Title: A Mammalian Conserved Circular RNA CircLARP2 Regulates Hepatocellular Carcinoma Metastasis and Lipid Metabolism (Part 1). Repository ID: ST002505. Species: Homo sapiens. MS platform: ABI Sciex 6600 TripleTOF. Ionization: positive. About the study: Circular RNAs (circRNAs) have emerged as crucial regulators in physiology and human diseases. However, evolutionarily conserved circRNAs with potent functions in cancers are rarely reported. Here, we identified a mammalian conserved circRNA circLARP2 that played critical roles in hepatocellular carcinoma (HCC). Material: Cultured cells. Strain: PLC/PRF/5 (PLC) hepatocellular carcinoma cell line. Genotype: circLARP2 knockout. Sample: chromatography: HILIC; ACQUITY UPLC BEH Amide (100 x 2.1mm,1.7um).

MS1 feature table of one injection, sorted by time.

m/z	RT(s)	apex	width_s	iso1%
152.021	165	3.2e3	8	-
725.553	166	1.8e4	12	42
428.370	166	1.3e4	4	21
86.071	166	6.4e3	11	-
723.531	166	5.0e3	9	-
111.091	166	4.3e3	9	-
524.326	166	3.0e3	4	-
489.313	166	2.7e3	4	-
739.515	166	2.2e3	8	-
290.085	167	1.3e4	4	20
522.314	167	7.3e3	3	-
204.089	167	5.4e3	5	-
203.138	167	3.8e3	2	-
960.583	167	2.2e3	4	-
414.354	167	6.3e3	4	-
560.309	167	2.4e3	6	-
684.201	167	2.4e3	3	-
343.292	168	1.1e4	4	28
412.339	168	8.0e3	3	-
271.111	168	7.2e3	6	-
82.913	168	2.6e3	8	-
263.092	168	8.3e3	6	-
240.230	168	6.0e3	4	-
284.088	168	3.9e3	5	-
496.294	168	3.3e3	3	-
697.519	168	2.4e3	3	-
280.085	169	6.9e3	4	-
263.097	169	6.6e3	11	-
386.328	170	1.3e4	4	-
113.718	170	4.8e3	11	-
727.561	170	4.1e3	14	-
85.909	170	2.4e3	129	-
258.107	170	6.5e3	3	-
371.161	170	5.8e3	5	-
233.173	170	4.1e3	3	-
387.324	170	3.7e3	3	-
116.069	170	2.8e3	9	-
497.330	170	2.3e3	5	-
119.034	171	1.5e4	13	-
397.146	172	8.0e3	6	-
